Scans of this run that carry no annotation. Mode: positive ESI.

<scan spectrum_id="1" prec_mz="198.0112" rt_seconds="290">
<mass_to_charge>99.0878 105.9511 106.9986 114.9548 116.9825 120.9590 121.0866 122.9754 126.0492 128.9685 134.9498 138.9704 139.9716 140.9775 142.9925 156.9799 158.0025 158.9815 174.9870 175.9875 176.9917</mass_to_charge>
<int>0.185 0.254 0.243 0.173 0.110 0.549 0.081 0.249 0.168 0.202 0.237 1.000 0.081 0.353 0.260 0.619 0.272 0.237 0.561 0.214 0.225</int>
</scan>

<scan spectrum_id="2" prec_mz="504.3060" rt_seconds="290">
<mass_to_charge>102.0741 158.9070 263.1157 268.2025 275.0586 278.1239 313.2275 316.0909 339.1594 350.9386 369.2330 377.0070 378.9341 381.2196 384.8893 390.7415 407.3969 407.8550 409.2269 412.0907 414.9037 416.9008 420.8564 427.8678 428.8771 430.8002 430.8993 443.3125 443.9036 448.9586 461.9439 480.0688 483.2139 486.2903 491.8498 504.3088</mass_to_charge>
<int>0.188 0.249 0.255 0.218 0.170 0.200 0.230 0.255 0.230 0.182 0.260 0.285 0.255 0.212 0.303 0.200 0.212 0.224 0.236 0.230 0.188 0.170 0.200 0.315 0.182 0.194 0.176 0.212 0.206 0.182 0.230 0.170 0.188 0.176 0.212 1.000</int>
</scan>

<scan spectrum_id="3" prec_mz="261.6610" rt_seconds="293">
<mass_to_charge>95.0483 130.0947 131.0112 131.0932 133.1087 134.9498 136.9316 139.0111 154.9439 157.9324 162.9799 166.9526 166.9706 171.1059 176.0912 182.9932 193.9080 195.9673 196.9353 196.9604 203.9206 213.9814 215.0571 217.0173 218.9455 220.0391 220.1483 225.0691 234.9700 237.1566 237.8898 241.9780 244.1548 244.1631</mass_to_charge>
<int>0.779 0.573 0.647 0.750 0.588 0.647 0.588 0.676 0.676 0.721 0.632 0.794 0.765 0.927 0.559 0.588 0.706 0.676 0.544 0.573 0.573 0.721 0.544 0.573 0.573 0.647 0.647 0.794 0.706 0.588 0.632 0.632 0.853 1.000</int>
</scan>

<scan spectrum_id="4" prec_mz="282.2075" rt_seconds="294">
<mass_to_charge>95.0930 110.9840 123.0858 139.0852 140.9246 150.9793 154.0791 159.0174 163.1579 168.0965 168.9362 168.9725 180.8428 182.1084 184.1266 184.9315 185.1306 191.0169 193.1465 193.9607 196.0648 196.1400 196.9325 201.9386 204.1111 222.2086 227.1192 230.9508 240.9604 252.9488 255.2046 260.0863 261.8580 268.8614 269.9409</mass_to_charge>
<int>0.164 0.230 0.244 0.103 0.131 0.183 0.146 0.127 0.230 0.216 0.150 0.211 0.150 0.085 1.000 0.207 0.554 0.188 0.103 0.108 0.094 0.277 0.253 0.131 0.197 0.150 0.164 0.183 0.164 0.183 0.188 0.155 0.075 0.258 0.221</int>
</scan>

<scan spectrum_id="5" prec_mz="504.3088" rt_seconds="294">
<mass_to_charge>97.0341 129.0456 140.1553 223.1650 244.9190 263.1544 287.0102 289.0031 372.1915 390.9343 405.2344 428.8730 433.3074 438.8688 440.8801 463.3224 465.2138 466.9154 486.2903 487.3004 490.3545 501.3195 502.3048 502.4833</mass_to_charge>
<int>0.427 0.451 1.000 0.305 0.342 0.659 0.390 0.573 0.305 0.159 0.366 0.207 0.244 0.427 0.305 0.561 0.305 0.720 0.402 0.378 0.561 0.476 0.622 0.342</int>
</scan>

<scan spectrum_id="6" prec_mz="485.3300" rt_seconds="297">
<mass_to_charge>73.9173 133.0903 159.1279 168.1171 173.0642 186.0539 189.1782 214.0396 251.1949 264.1240 277.1256 279.1339 337.2786 359.0087 362.8354 377.9390 378.3338 381.1031 384.2180 388.9023 408.1003 412.3209 413.3102 413.3385 418.4385 420.8756 423.3264 427.2628 428.9001 431.3250 432.3343 432.8476 441.1610 443.2790 444.2098 483.2839</mass_to_charge>
<int>0.290 0.275 0.267 0.389 0.397 0.344 0.252 0.244 0.244 0.458 0.252 0.252 0.588 0.420 0.305 0.435 0.305 0.298 0.336 0.282 0.321 1.000 0.260 0.351 0.282 0.344 0.374 0.260 0.344 0.305 0.305 0.252 0.267 0.290 0.374 0.351</int>
</scan>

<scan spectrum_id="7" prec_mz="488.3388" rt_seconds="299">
<mass_to_charge>101.0671 121.9731 140.1577 157.0931 164.0336 201.1729 202.1905 237.1260 265.1699 292.8735 314.8924 320.2756 342.6654 344.9684 345.3604 354.0552 368.9317 373.8715 374.4452 379.8840 391.8833 392.8565 395.3030 399.1073 411.1700 412.3575 413.2984 414.3099 428.8794 433.0298 434.2940 444.8644 447.4374 471.3257 484.9525 488.3387</mass_to_charge>
<int>0.041 0.047 0.043 0.057 0.040 0.043 0.055 0.050 0.036 0.038 0.047 0.043 0.052 0.037 0.049 0.037 0.046 0.038 0.042 0.038 0.038 0.069 0.037 0.047 0.048 0.048 0.133 0.077 0.036 0.042 0.039 0.040 0.037 0.042 0.052 1.000</int>
</scan>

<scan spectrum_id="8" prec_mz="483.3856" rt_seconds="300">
<mass_to_charge>133.1155 144.1110 149.0728 164.1662 166.9732 177.1043 187.1224 187.1687 199.1650 209.1483 220.9553 229.1756 250.1707 264.2049 275.1081 288.9456 293.2517 317.2279 319.2707 320.2820 323.1186 324.4008 332.8802 364.3802 372.9792 394.3103 397.0779 403.0456 405.4869 408.9854 409.2431 412.3193 414.3201 414.3647 422.4504 465.2524</mass_to_charge>
<int>0.435 0.446 0.370 0.467 0.413 0.348 0.413 0.446 0.620 0.739 0.554 0.467 0.359 0.380 0.359 0.391 0.413 0.380 0.402 0.435 0.467 0.370 0.457 0.435 0.565 0.511 0.446 0.467 0.620 0.380 0.435 1.000 0.446 0.446 0.457 0.424</int>
</scan>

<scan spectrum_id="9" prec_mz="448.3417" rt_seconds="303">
<mass_to_charge>107.0975 109.1069 119.0974 123.0871 127.0411 132.1070 158.0951 175.1522 181.1347 190.1486 204.0144 212.1452 225.1766 227.1972 228.1974 229.1786 235.1715 244.1969 264.1434 294.2479 295.2217 302.0874 305.1151 314.2252 337.2813 347.7763 358.2548 367.1172 382.0751 387.2515 393.8717 399.3817 414.3161 416.3484 433.0505 433.2535</mass_to_charge>
<int>0.318 0.383 0.383 0.421 0.374 0.337 0.271 0.280 0.299 0.430 0.365 0.402 0.346 0.365 0.346 0.299 0.383 0.308 0.421 0.439 0.308 0.467 0.365 0.290 0.645 0.299 1.000 0.439 0.280 0.290 0.308 0.365 0.308 0.280 0.383 0.346</int>
</scan>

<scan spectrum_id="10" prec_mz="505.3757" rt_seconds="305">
<mass_to_charge>157.0158 178.0300 200.0424 204.0571 244.8006 260.1152 261.1178 263.1498 305.0560 308.0321 308.8431 342.9086 351.7743 359.0540 375.4434 388.8866 398.1535 401.0860 409.8352 410.2987 412.3171 412.8710 414.8794 421.0851 425.2082 438.2436 452.2712 457.1735 467.8664 481.8585 486.3053 488.3467 489.3325 490.2002 503.3046 505.3776</mass_to_charge>
<int>0.054 0.051 0.065 0.059 0.054 0.048 0.044 0.059 0.040 0.058 0.050 0.041 0.076 0.047 0.059 0.079 0.052 0.055 0.051 0.052 0.040 0.052 0.050 0.048 0.059 0.058 0.040 0.055 0.061 0.066 0.101 0.047 0.046 0.041 0.043 1.000</int>
</scan>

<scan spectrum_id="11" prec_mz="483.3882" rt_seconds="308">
<mass_to_charge>105.0761 112.0834 123.0505 140.1553 147.1109 157.0806 158.0950 159.1286 173.1481 182.1219 185.1467 197.1449 212.1452 213.1786 239.1440 278.2202 288.9355 304.2188 320.2449 336.3208 337.2742 338.2845 344.9352 349.1957 406.1445 407.3006 412.3146 412.3737 413.3198 414.1257 434.3978 443.8701 455.5280 468.2848 481.3300 481.5178</mass_to_charge>
<int>0.199 0.271 0.199 0.221 0.227 0.215 0.442 0.437 0.260 0.199 0.210 0.282 0.227 0.193 0.188 0.193 0.210 0.204 0.265 0.243 0.945 0.215 0.238 0.199 0.204 0.260 0.851 0.403 1.000 0.293 0.227 0.221 0.227 0.188 0.343 0.265</int>
</scan>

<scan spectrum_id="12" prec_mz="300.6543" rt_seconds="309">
<mass_to_charge>127.9986 131.0317 135.0631 149.8199 178.0910 184.0988 187.0897 191.0802 194.9210 199.1650 204.1083 204.9879 205.1675 211.1207 213.1466 215.1477 221.9565 223.0848 229.0642 235.1397 237.1321 241.1149 242.9357 244.1493 247.1482 253.1503 253.1736 255.1951 263.0608 269.9428 279.9493</mass_to_charge>
<int>0.402 0.529 0.471 0.412 0.431 0.549 0.510 0.402 0.412 0.412 0.441 0.431 0.618 0.549 0.520 0.461 0.480 0.441 0.480 1.000 0.490 0.461 0.490 0.971 0.559 0.422 0.441 0.608 0.490 0.451 0.461</int>
</scan>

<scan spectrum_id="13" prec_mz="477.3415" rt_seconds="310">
<mass_to_charge>158.0926 159.9752 198.1278 223.2305 227.2004 250.1993 253.1293 263.1997 268.0917 319.2635 337.2834 338.2783 340.1939 369.2368 370.7415 372.7678 387.8432 399.7677 412.3200 413.3204 414.1662 414.3040 415.2960 423.1462 424.3020 424.8032 424.9579 425.2973 430.3357 431.3427 432.3071 433.3157 453.7031 470.3154 471.3274 472.2947</mass_to_charge>
<int>0.232 0.237 0.217 0.242 0.251 0.406 0.222 0.280 0.222 0.377 0.526 0.227 0.242 0.251 0.266 0.251 0.232 0.275 1.000 0.875 0.266 0.237 0.275 0.256 0.575 0.353 0.246 0.237 0.633 0.382 0.227 0.256 0.261 0.232 0.222 0.290</int>
</scan>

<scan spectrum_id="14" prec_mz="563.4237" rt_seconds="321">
<mass_to_charge>104.1153 196.9744 217.1493 219.1041 247.1920 250.1991 253.1863 263.1771 277.1588 281.0961 282.9144 283.0472 298.2253 306.1974 307.1524 323.0078 323.1723 325.1039 340.9359 353.1458 367.1591 376.1727 382.4488 384.2219 391.0603 397.1573 408.8446 414.3931 421.0566 437.2233 455.9657 478.8833 486.3167 520.3073 561.5359 563.4232</mass_to_charge>
<int>0.060 0.051 0.040 0.048 0.055 0.040 0.049 0.040 0.048 0.061 0.050 0.115 0.034 0.033 0.038 0.053 0.040 0.046 0.045 0.036 0.041 0.049 0.060 0.043 0.073 0.060 0.049 0.048 0.054 0.055 0.038 0.036 0.040 0.039 0.036 1.000</int>
</scan>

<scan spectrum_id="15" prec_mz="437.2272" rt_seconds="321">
<mass_to_charge>84.9336 121.0670 171.0070 181.0999 227.1042 235.1196 235.1410 237.1873 241.2015 251.1224 269.9493 303.1400 304.9448 308.1544 310.1492 311.1736 313.1676 313.9148 314.8642 317.0294 319.9101 320.9126 323.0543 326.6849 330.9402 339.1484 341.0572 343.0377 346.2339 358.1192 363.2413 366.2520 377.2931 411.4607 422.2173 437.2289</mass_to_charge>
<int>0.158 0.154 0.147 0.201 0.122 0.125 0.118 0.147 0.158 0.140 0.186 0.129 0.158 0.136 0.133 0.154 0.176 0.158 0.129 0.161 0.118 0.201 0.129 0.183 0.201 0.122 0.143 0.172 0.140 0.133 0.151 0.129 0.122 0.143 0.122 1.000</int>
</scan>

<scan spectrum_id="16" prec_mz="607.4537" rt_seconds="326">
<mass_to_charge>215.0397 223.0551 225.0811 258.8712 268.2156 279.1472 293.1597 343.2036 355.9567 378.2138 381.1614 411.0369 427.2423 433.7923 434.1821 437.2275 451.1883 456.8416 470.3367 482.3830 496.1011 498.2892 507.0895 507.8921 512.8835 515.1082 520.2346 527.8850 533.3043 536.3101 550.3258 555.8166 561.0093 562.8116 569.9597 607.4482</mass_to_charge>
<int>0.378 0.378 0.400 0.289 0.267 0.367 0.278 0.467 0.167 0.600 0.322 0.344 0.378 0.600 0.178 0.222 0.378 0.522 0.256 0.456 0.433 0.344 0.267 0.500 0.311 0.389 0.156 0.589 0.355 0.400 0.389 0.500 0.556 0.433 0.411 1.000</int>
</scan>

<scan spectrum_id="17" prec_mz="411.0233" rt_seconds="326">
<mass_to_charge>113.1183 119.0952 127.0838 129.0705 181.0544 181.0972 219.1159 224.9109 232.1078 246.9229 250.1928 251.0688 254.1183 272.9269 274.0857 291.8831 297.2121 309.1930 314.0559 318.2639 327.1743 331.9258 351.8826 351.9458 352.9081 352.9511 353.8980 353.9477 354.9386 354.9608 355.9456 366.8960 367.9261 407.2444 409.0246 411.0250</mass_to_charge>
<int>0.062 0.077 0.069 0.068 0.074 0.066 0.080 0.060 0.074 0.077 0.062 0.068 0.066 0.068 0.062 0.068 0.086 0.066 0.060 0.065 0.060 0.063 0.060 0.104 0.074 0.063 0.068 0.185 0.063 0.117 0.099 0.065 0.077 0.069 0.660 1.000</int>
</scan>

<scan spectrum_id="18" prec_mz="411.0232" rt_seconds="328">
<mass_to_charge>107.0583 119.0062 137.0668 138.0660 149.0704 151.1481 158.0125 183.0848 207.0277 209.1150 215.2382 219.1100 237.1168 241.9749 246.9597 289.1859 293.8690 296.2589 300.9400 307.9169 310.9494 317.9019 323.2546 329.9958 338.9542 351.9514 353.9493 354.8985 354.9567 355.9391 363.2337 370.9638 373.1522 409.0207 409.0861 411.0222</mass_to_charge>
<int>0.142 0.171 0.191 0.163 0.146 0.171 0.224 0.146 0.179 0.167 0.171 0.236 0.171 0.187 0.159 0.171 0.203 0.142 0.211 0.191 0.146 0.175 0.187 0.187 0.138 0.264 0.402 0.142 0.240 0.175 0.159 0.171 0.175 0.256 0.224 1.000</int>
</scan>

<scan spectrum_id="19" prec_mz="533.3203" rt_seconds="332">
<mass_to_charge>82.8788 123.1101 165.0652 187.0108 201.0967 233.1308 243.1064 267.2028 280.1425 281.1762 301.1887 306.8700 313.2451 314.7689 317.1819 336.0836 347.1864 359.2954 367.1820 369.6845 374.9846 375.2314 402.2189 405.3186 411.0248 417.2505 419.2737 420.8810 428.8978 432.8683 473.2679 477.8690 483.3190 498.3114 531.3939 533.3134</mass_to_charge>
<int>0.358 0.328 0.269 0.276 0.358 0.284 0.313 0.306 0.291 0.313 0.328 0.246 0.261 0.224 0.246 0.373 0.239 0.269 0.284 0.246 0.366 0.336 0.231 0.284 0.231 0.336 0.254 0.336 0.299 0.336 0.299 0.358 0.239 0.351 0.261 1.000</int>
</scan>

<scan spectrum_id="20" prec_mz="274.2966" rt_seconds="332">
<mass_to_charge>61.0693 91.0701 97.9735 102.1083 106.1049 110.9840 123.1233 128.9937 131.0135 136.9317 139.1205 140.9861 149.0231 152.9619 158.9396 172.1020 180.9446 182.9582 194.1382 198.9495 205.0193 207.9165 213.9902 214.9433 216.9587 217.9654 229.8179 233.9552 234.9777 235.9750 243.1777 256.2837 258.9577 268.9235</mass_to_charge>
<int>0.056 0.745 0.400 0.489 0.500 0.522 0.456 0.411 0.444 0.533 0.355 0.089 0.355 0.389 0.211 0.333 0.522 0.167 0.400 1.000 0.600 0.544 0.467 0.256 0.433 0.533 0.178 0.633 0.522 0.344 0.355 0.522 0.289 0.333</int>
</scan>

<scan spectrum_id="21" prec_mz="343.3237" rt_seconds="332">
<mass_to_charge>96.0894 109.1090 123.1278 124.1325 129.0321 133.0031 137.0412 151.0185 155.1533 156.0496 161.1101 179.0859 180.9499 183.1996 184.1312 184.1893 192.9944 193.0691 193.9191 196.9493 199.1678 219.1042 221.9120 240.2513 241.2529 242.2599 244.9035 264.1434 273.2000 277.2151 281.0360 291.0676 292.0736 293.1120 296.9994 318.9496</mass_to_charge>
<int>0.104 0.080 0.082 0.108 0.080 0.070 0.106 0.077 0.080 0.118 0.087 0.096 0.075 0.173 0.104 0.125 0.137 0.125 0.130 0.128 0.120 0.089 0.145 1.000 0.393 0.113 0.089 0.077 0.133 0.077 0.125 0.075 0.084 0.082 0.089 0.137</int>
</scan>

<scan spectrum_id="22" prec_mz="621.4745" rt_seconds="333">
<mass_to_charge>138.1058 159.1179 201.1362 205.0278 217.1405 267.1768 291.1830 291.9681 291.9954 294.1864 328.1832 357.2309 372.8716 412.8710 437.2317 438.2228 444.0630 451.0192 454.8868 460.2813 464.8362 481.1423 488.7779 491.8808 518.0986 529.5052 530.2887 531.9539 532.7759 543.0194 545.9407 559.0215 589.6187 614.3380 619.4399 621.4697</mass_to_charge>
<int>0.256 0.188 0.181 0.206 0.250 0.312 0.294 0.250 0.162 0.262 0.175 0.206 0.194 0.181 0.213 0.150 0.206 0.206 0.250 0.344 0.281 0.181 0.150 0.144 0.238 0.300 0.200 0.213 0.206 0.275 0.169 0.188 0.200 0.213 0.275 1.000</int>
</scan>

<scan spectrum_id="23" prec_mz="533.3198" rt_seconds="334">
<mass_to_charge>111.0553 137.1064 191.1958 226.9003 266.1269 288.9186 297.2121 307.1838 327.9525 331.2010 335.9997 339.1228 350.1560 356.9149 368.9118 371.8960 382.8965 384.1088 394.8876 396.2376 413.0166 424.3878 425.0154 439.3777 443.2664 459.1120 460.1020 477.0146 500.3396 504.0194 518.3931 519.9759 520.7478 528.3150 531.2792 533.3231</mass_to_charge>
<int>0.333 0.128 0.217 0.167 0.122 0.222 0.200 0.283 0.206 0.217 0.222 0.194 0.178 0.206 0.217 0.133 0.206 0.217 0.144 0.261 0.156 0.250 0.211 0.278 0.156 0.161 0.200 0.206 0.244 0.200 0.150 0.156 0.333 0.128 0.194 1.000</int>
</scan>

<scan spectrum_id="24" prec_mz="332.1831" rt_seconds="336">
<mass_to_charge>91.0568 131.0921 136.9387 138.0800 139.9693 140.1624 142.0753 177.0451 184.0313 198.9853 208.1950 214.9142 216.9821 222.1256 222.9213 223.1175 223.1561 231.1172 233.1093 234.9335 239.9357 248.0847 250.2054 251.1161 262.0127 280.9960 281.9176 289.1784 290.1733 292.9280 294.6748 304.0105 307.1908 323.0149 326.9188 330.2527</mass_to_charge>
<int>0.714 0.619 0.667 0.571 0.508 0.698 0.857 1.000 0.793 0.619 0.540 0.635 0.508 0.714 0.540 0.556 0.571 0.556 0.730 0.746 0.683 0.635 0.571 0.698 0.984 0.556 0.762 0.984 0.524 0.762 0.698 0.762 0.587 0.556 0.778 0.492</int>
</scan>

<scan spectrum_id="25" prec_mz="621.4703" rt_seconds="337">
<mass_to_charge>112.1298 133.0031 138.1104 149.0972 159.1505 189.1344 250.0385 250.1329 260.1794 271.3050 274.9959 281.1161 320.1986 321.1182 325.9586 362.0473 389.0712 396.0633 416.2915 429.0875 433.0340 434.2568 437.2320 439.2359 459.9441 464.2570 476.7862 479.1753 514.4669 518.3478 535.6052 550.4099 556.0231 618.3021 618.9099 621.4722</mass_to_charge>
<int>0.025 0.032 0.032 0.039 0.043 0.028 0.039 0.027 0.027 0.025 0.032 0.028 0.029 0.027 0.034 0.028 0.048 0.030 0.035 0.036 0.026 0.039 0.073 0.036 0.050 0.027 0.028 0.035 0.048 0.029 0.034 0.035 0.026 0.032 0.028 1.000</int>
</scan>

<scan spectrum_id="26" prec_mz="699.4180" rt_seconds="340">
<mass_to_charge>216.0244 262.2697 264.3020 277.1422 280.2856 280.9059 285.2628 311.1351 328.7243 344.9943 363.8675 374.1564 376.1612 376.3310 387.6591 401.3014 433.0547 437.2148 437.2242 438.2259 456.0465 457.2034 468.8961 486.2641 509.3017 540.3372 559.1345 617.0891 637.4324 679.6951 695.3676 696.3806 696.4810 697.3854 697.4214 699.4196</mass_to_charge>
<int>0.176 0.203 0.223 0.216 0.223 0.230 0.284 0.243 0.182 0.223 0.270 0.203 0.209 0.169 0.284 0.277 0.209 0.291 0.277 0.284 0.236 0.311 0.196 0.162 0.277 0.182 0.277 0.209 0.216 0.257 0.189 0.203 0.182 0.250 0.338 1.000</int>
</scan>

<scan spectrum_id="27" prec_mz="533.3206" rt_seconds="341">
<mass_to_charge>121.1108 135.0007 167.0453 199.1594 220.9406 238.1969 251.1539 251.1792 264.1435 268.1113 269.1585 280.2091 281.1962 282.3021 293.2047 303.1539 306.2880 309.8934 331.1684 333.1563 334.2034 343.0856 347.1790 364.9276 391.1154 391.2847 396.0356 408.8124 431.3375 445.1291 451.5054 455.3242 478.3304 479.2188 530.7242 533.3184</mass_to_charge>
<int>0.232 0.195 0.250 0.281 0.219 0.244 0.146 0.232 0.159 0.250 0.177 0.171 0.232 0.262 0.274 0.183 0.262 0.281 0.213 0.189 0.146 0.256 0.219 0.226 0.232 0.232 0.311 0.219 0.177 0.159 0.287 0.238 0.219 0.183 0.165 1.000</int>
</scan>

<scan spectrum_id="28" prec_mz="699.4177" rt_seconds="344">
<mass_to_charge>245.2462 252.9077 255.1219 255.1855 265.1667 285.1351 310.3000 335.1975 352.2038 381.2469 384.3078 407.0275 411.3598 417.8810 432.2722 435.2653 437.2209 451.2348 464.1069 472.8567 478.2085 479.2537 522.1693 542.7922 547.1600 555.8073 584.9158 664.9297 695.3781 696.3970 697.3955 699.4094</mass_to_charge>
<int>0.192 0.284 0.149 0.168 0.183 0.207 0.135 0.125 0.168 0.163 0.115 0.125 0.168 0.149 0.173 0.154 0.159 0.130 0.240 0.168 0.120 0.173 0.072 0.053 0.048 0.264 0.111 0.149 0.120 0.226 0.130 1.000</int>
</scan>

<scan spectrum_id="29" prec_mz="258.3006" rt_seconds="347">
<mass_to_charge>97.0733 105.0752 111.0553 113.0083 113.0654 119.9744 128.9259 129.0176 131.1001 136.9364 137.9257 141.0972 146.1059 147.1147 154.9575 155.0814 158.9497 179.0992 183.9207 185.1295 187.1823 197.1337 198.9207 198.9425 199.9355 200.9421 201.0939 209.9506 213.0914 217.9452 234.9243 234.9691 236.9759 252.9678 253.9660 256.2231</mass_to_charge>
<int>0.507 0.696 0.580 0.623 0.594 0.609 0.696 0.638 0.812 0.522 0.609 0.565 0.638 0.623 0.580 0.522 0.522 0.768 0.551 1.000 0.536 0.536 0.507 0.652 0.609 0.652 0.797 0.493 0.551 0.536 0.696 0.681 0.609 0.696 0.623 0.507</int>
</scan>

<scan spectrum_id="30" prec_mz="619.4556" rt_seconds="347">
<mass_to_charge>131.0955 181.1401 200.8258 201.1560 237.0831 256.3060 268.1505 275.0652 288.1309 296.2452 306.2287 307.0966 308.1929 333.1854 348.0140 349.2813 352.1516 352.8990 355.2511 357.1933 404.8499 410.8796 420.1749 437.2275 447.1891 447.8165 461.4094 486.8788 512.0274 517.8359 528.0452 529.1572 580.3085 601.0363 617.2769 619.4617</mass_to_charge>
<int>0.235 0.246 0.168 0.162 0.218 0.207 0.168 0.279 0.229 0.184 0.190 0.196 0.251 0.235 0.218 0.201 0.207 0.184 0.201 0.201 0.162 0.246 0.190 0.168 0.201 0.196 0.212 0.196 0.173 0.179 0.212 0.173 0.196 0.168 0.212 1.000</int>
</scan>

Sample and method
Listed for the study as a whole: Acropora, Porites
MS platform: maXis
Preparation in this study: Tissue discs extracted in 70% methanol/30% water; Bruker maXis qTOF, water-acetonitrile gradient with 0.1% formic acid, 0.5 ml/min, positive mode data-dependent MS/MS.
Transect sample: C
Setting: Starbuck island
Method: maXis qTOF positive mode
Extract: 70% methanol
Material: coral or algae tissue disc
Data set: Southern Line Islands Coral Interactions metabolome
